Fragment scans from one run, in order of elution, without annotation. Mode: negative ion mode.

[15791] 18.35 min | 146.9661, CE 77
41.0147 5
49.1776 4
61.9885 100
68.6574 4
69.1562 5
120.4271 4

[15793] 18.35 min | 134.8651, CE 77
55.9614 3
99.9260 18
118.8902 3
134.8657 100

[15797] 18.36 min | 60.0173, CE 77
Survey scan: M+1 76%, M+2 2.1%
59.9855 1
60.0173 100

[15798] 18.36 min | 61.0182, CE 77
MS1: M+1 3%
60.9935 1
61.0182 100

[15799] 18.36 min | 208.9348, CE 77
108.1130 100

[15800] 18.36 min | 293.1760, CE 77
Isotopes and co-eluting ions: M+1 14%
71.0140 4
96.9610 4
192.1161 5
220.1472 38
221.1549 100
236.1055 49
274.8823 6

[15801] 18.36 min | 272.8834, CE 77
99.9259 31
116.9288 100
119.9995 3
272.8839 10

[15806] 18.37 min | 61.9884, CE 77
45.9935 6
61.9885 100

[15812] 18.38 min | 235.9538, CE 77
51.5895 85
68.1088 99
79.5360 86
98.2150 95
100.7526 91
120.2102 100
176.1812 81

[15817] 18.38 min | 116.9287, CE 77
64.0437 1
90.0105 1
99.9260 38
116.9288 100

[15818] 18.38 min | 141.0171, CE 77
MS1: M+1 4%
51.3137 2
59.0139 100
113.0700 2

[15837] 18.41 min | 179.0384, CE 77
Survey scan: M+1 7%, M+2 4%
56.8056 100
62.5254 89
69.9402 78
73.2232 97
76.5231 89
84.1656 95
84.2908 89
113.7191 91

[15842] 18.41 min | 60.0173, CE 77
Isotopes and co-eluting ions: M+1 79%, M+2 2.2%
59.9855 1
60.0173 100

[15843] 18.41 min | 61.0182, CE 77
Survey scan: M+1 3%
60.9933 1
61.0182 100

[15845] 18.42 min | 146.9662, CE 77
45.6588 5
45.9934 5
55.2314 5
56.2089 5
58.1945 6
61.9885 100
67.3150 4
70.2277 4
101.0985 5

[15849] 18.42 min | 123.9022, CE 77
41.0146 23
82.0413 14
94.0304 9
123.9024 100

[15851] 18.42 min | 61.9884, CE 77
45.9935 7
61.9885 100

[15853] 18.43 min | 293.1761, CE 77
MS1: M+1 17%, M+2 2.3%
57.9454 4
71.0142 6
96.9603 5
98.9893 5
192.1165 9
220.1469 50
221.1549 100
236.1053 55
274.8805 8
293.1796 5

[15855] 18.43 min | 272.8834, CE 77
99.9258 30
116.9287 100
154.9496 4
254.8719 4
272.8847 8

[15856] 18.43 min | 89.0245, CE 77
43.0190 31
55.6209 13
67.6148 15
73.5927 15
89.0245 100

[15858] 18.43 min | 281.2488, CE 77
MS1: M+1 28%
67.8965 16
281.2472 100

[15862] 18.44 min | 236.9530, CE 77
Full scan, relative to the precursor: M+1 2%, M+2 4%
76.9702 4
99.9261 32
100.9340 6
116.9288 100
141.9399 2
144.9057 3
159.9743 3
162.9171 5
170.0795 3
177.9038 3

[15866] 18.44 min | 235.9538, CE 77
53.9017 62
63.8719 62
77.9976 66
94.2473 67
109.4781 63
121.4531 62
192.1148 100

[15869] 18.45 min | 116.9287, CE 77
79.0385 1
99.9260 34
116.9288 100

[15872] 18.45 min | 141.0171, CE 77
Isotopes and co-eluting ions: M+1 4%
48.7566 2
59.0140 100
70.5951 2
77.5105 2

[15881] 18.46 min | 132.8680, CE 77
65.0147 4
71.0140 7
115.0037 7
132.8682 100

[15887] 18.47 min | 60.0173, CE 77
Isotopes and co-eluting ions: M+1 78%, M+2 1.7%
59.9854 1
60.0173 100

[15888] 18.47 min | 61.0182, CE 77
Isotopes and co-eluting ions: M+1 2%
56.9258 1
61.0181 100

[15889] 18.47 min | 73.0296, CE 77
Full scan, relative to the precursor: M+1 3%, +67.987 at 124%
72.9931 4
73.0296 100

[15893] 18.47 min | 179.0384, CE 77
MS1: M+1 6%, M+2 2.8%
41.9345 85
70.0530 100
99.9846 100
168.1057 88

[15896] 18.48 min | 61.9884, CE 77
45.9935 7
61.9885 100

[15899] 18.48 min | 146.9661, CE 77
56.0284 4
61.9885 100
72.0620 4
113.8467 5

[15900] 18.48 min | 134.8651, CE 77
99.9261 15
134.8656 100

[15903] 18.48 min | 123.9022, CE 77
41.0145 33
82.0301 14
82.0416 18
123.9023 100

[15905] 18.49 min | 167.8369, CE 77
53.5322 2
132.8681 100
167.8371 17

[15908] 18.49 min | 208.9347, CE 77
66.1180 85
68.4520 100
96.6205 93
120.8195 84
160.6583 85

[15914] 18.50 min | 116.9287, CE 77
99.9260 30
116.9287 100

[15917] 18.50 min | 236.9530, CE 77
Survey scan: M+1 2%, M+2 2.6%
76.9702 3
99.9259 34
100.9336 7
116.9287 100
119.0289 3
162.9162 3
177.9042 3

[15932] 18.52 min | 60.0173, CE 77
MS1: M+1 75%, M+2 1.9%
59.9855 1
60.0173 100

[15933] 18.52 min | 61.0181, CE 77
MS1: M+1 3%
61.0182 100

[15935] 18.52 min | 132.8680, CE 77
65.0147 6
71.0141 3
75.0475 3
91.0307 3
106.0413 5
109.9064 2
109.9261 2
115.0037 6
132.8682 100

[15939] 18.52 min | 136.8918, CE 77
94.9806 9
99.9256 10
135.1600 10
136.8918 100

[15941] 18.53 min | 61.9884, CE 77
45.9935 7
61.9885 100

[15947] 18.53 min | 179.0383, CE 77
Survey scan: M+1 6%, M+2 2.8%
46.6109 83
49.2292 94
59.9946 88
70.4912 84
73.6072 100
76.1990 81

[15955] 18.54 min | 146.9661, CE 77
41.0146 5
45.9934 6
61.9885 100
106.9503 5
115.0231 5
124.0964 5

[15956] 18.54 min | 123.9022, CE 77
41.0147 19
82.0413 16
123.9024 100

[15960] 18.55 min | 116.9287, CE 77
99.9260 38
116.9288 100

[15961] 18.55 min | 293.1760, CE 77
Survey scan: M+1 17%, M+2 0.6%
71.0140 7
171.0431 4
185.1018 4
192.1159 6
220.1473 56
220.1718 6
221.1550 100
236.1059 58
236.9783 4
274.8817 8
293.1777 5

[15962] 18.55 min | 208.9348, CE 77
70.1013 94
111.0498 100
125.8456 88
164.2008 95

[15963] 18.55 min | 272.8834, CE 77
99.9260 22
116.9288 100
254.8751 5
272.8829 10

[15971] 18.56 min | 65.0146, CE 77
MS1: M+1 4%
50.3621 1
65.0146 100

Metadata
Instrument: Thermo Orbitrap Exploris 240
Sample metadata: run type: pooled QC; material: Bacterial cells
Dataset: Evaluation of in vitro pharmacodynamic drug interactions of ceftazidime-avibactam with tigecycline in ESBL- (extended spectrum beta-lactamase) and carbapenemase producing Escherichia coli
